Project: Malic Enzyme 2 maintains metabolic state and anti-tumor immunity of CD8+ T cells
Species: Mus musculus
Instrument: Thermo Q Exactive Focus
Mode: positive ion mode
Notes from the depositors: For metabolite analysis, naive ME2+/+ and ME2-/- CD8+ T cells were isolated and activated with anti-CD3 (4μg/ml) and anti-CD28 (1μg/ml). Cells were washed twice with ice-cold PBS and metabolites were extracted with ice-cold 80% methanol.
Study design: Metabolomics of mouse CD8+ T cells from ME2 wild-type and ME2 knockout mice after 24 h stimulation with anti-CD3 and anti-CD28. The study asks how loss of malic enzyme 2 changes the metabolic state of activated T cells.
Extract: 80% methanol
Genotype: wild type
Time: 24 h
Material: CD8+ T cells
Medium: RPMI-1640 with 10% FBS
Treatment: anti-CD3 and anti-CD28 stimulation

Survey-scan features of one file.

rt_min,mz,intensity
0.08,104.107,1.3e6
0.45,104.107,1.6e6
0.56,104.107,1.8e6
0.65,186.222,1.1e5
0.66,104.107,2.0e6
0.79,104.107,2.0e6
0.89,104.107,2.0e6
0.94,104.107,2.0e6
1.26,104.107,2.0e6
1.39,104.107,2.2e6
1.75,104.107,2.0e6
1.75,107.967,7.7e5
1.94,668.075,1.3e5
1.99,491.292,3.5e5
2.03,104.107,2.3e6
2.03,86.096,7.1e5
2.03,396.104,3.7e5
2.03,339.157,1.7e5
2.03,497.279,1.6e5
2.05,475.297,9.5e5
2.05,599.264,7.5e5
2.05,327.100,7.1e5
2.05,492.324,5.1e5
2.05,694.138,3.3e5
2.05,675.676,2.5e5
2.05,352.153,2.3e5
2.05,615.238,2.3e5
2.05,419.234,1.7e5
2.05,223.045,1.5e5
2.05,619.614,1.5e5
2.05,577.282,1.4e5
2.05,351.119,1.3e5
2.05,197.988,1.1e5
2.05,363.172,1.1e5
2.06,284.189,7.8e5
2.06,584.397,6.1e5
2.06,567.371,5.1e5
2.06,301.215,3.1e5
2.06,572.326,2.5e5
2.06,589.353,2.4e5
